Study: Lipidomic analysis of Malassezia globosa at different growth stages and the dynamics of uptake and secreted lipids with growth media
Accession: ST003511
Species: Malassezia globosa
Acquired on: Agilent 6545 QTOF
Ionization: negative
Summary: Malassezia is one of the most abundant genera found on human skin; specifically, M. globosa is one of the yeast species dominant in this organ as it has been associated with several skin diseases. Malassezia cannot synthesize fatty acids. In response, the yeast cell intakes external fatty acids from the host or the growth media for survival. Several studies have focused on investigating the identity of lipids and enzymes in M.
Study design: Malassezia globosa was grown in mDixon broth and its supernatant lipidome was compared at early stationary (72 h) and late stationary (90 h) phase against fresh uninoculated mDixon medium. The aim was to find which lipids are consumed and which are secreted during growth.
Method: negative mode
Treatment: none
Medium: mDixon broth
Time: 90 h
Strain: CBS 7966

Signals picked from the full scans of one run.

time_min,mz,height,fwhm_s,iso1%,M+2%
23.79,460.334,1.0e3,4,-,-
23.79,403.269,8.6e2,7,-,-
23.80,147.009,1.7e3,8,-,-
23.80,313.218,1.6e3,5,-,-
23.80,272.984,1.1e3,5,-,-
23.80,297.244,9.9e2,11,-,-
23.80,277.055,9.7e2,5,-,-
23.80,1751.412,1.8e3,7,114,83
23.80,165.001,1.7e3,4,-,-
23.80,217.053,1.6e3,7,-,-
23.80,173.061,1.2e3,6,-,-
23.80,246.065,1.2e3,6,-,-
23.80,783.565,1.1e3,10,-,-
23.80,557.360,1.1e3,2,-,-
23.80,117.000,1.0e3,6,-,-
23.80,247.062,1.0e3,4,-,-
23.80,203.001,9.1e2,4,-,-
23.80,190.004,9.0e2,9,-,-
23.81,149.009,1.9e3,5,-,-
23.81,487.365,1.6e3,6,-,-
23.81,224.029,1.4e3,7,-,-
23.81,713.623,1.3e3,6,-,-
23.81,383.318,1.2e3,5,-,-
23.81,167.038,1.1e3,3,-,-
23.81,202.002,1.1e3,5,-,-
23.81,1749.411,1.0e3,7,170,-
23.81,510.320,1.0e3,12,-,-
23.81,161.005,9.4e2,12,-,-
23.81,201.056,1.4e3,5,-,-
23.81,216.054,1.3e3,4,-,-
23.81,303.054,9.7e2,9,-,-
23.81,1177.787,8.7e2,4,-,-
23.81,1755.406,8.7e2,7,-,-
23.81,111.010,8.7e2,4,-,-
23.81,177.002,8.6e2,5,-,-
23.82,240.061,1.9e3,3,-,-
23.82,265.052,1.8e3,5,-,-
23.82,318.104,1.5e3,4,-,-
23.82,264.056,1.5e3,6,-,-
23.82,241.057,1.2e3,4,-,-
23.82,292.054,1.2e3,5,-,-
23.82,543.297,9.4e2,6,-,-
23.82,509.318,1.8e3,9,-,-
23.82,399.294,1.3e3,7,-,-
23.82,219.028,1.2e3,1,-,-
23.82,529.322,1.1e3,7,-,-
23.82,557.351,9.7e2,6,-,-
23.82,305.104,9.6e2,4,-,-
23.82,315.077,9.3e2,5,-,-
23.82,317.107,8.5e2,4,-,-
23.83,157.013,1.8e3,8,-,-
23.83,369.302,9.8e2,3,-,-
23.83,502.324,9.2e2,3,-,-
23.83,556.354,9.1e2,3,-,-
23.83,297.154,8.7e2,28,-,-
23.84,190.019,1.4e3,2,-,-
23.84,220.053,1.3e3,3,-,-
23.84,114.005,1.3e3,9,-,-
23.84,200.059,1.1e3,8,-,-
23.84,189.021,8.8e2,9,-,-
23.84,261.004,1.4e3,11,-,-
23.84,714.624,1.0e3,8,-,-
23.84,1528.356,9.7e2,6,84,-
23.85,414.328,1.0e3,9,-,-
23.85,225.026,9.7e2,8,-,-
23.85,1602.376,9.7e2,8,94,-
23.85,1955.485,9.3e2,2,-,-
23.85,430.306,8.6e2,15,-,-
23.86,299.046,1.0e3,6,-,-
23.86,448.317,1.0e3,12,-,-
23.86,713.576,8.4e2,9,-,-
23.86,528.452,1.2e3,5,-,-
23.86,373.064,1.0e3,4,-,-
23.87,232.012,1.9e3,14,-,-
23.87,1912.431,1.4e3,5,101,75
23.87,487.361,1.8e3,7,-,-
23.87,298.049,1.7e3,3,-,-
23.88,247.061,1.2e3,9,-,-
23.88,1604.374,1.1e3,10,69,-
23.88,503.323,9.5e2,3,-,-
23.89,372.068,1.1e3,5,-,-
23.89,501.306,9.4e2,4,-,-
23.90,104.021,1.6e3,3,-,-
23.90,284.269,9.1e2,2,-,-
23.90,490.323,9.1e2,7,-,-
23.91,309.174,1.1e3,7,-,-
23.92,557.369,9.4e2,18,-,-
23.92,142.925,9.2e2,26,-,-
23.92,593.131,8.5e2,17,-,-
23.92,414.318,1.2e3,5,-,-
23.92,248.961,9.3e2,7,-,-
23.93,543.318,1.1e3,15,-,-
23.93,982.989,8.5e2,21,-,-
23.94,542.317,9.2e2,9,-,-
23.95,490.314,1.0e3,6,50,-
23.95,517.321,1.6e3,7,-,-
23.95,501.312,8.5e2,3,-,-
23.96,769.622,1.8e3,17,-,-
23.96,414.326,9.2e2,3,-,-
23.96,399.292,9.1e2,2,-,-
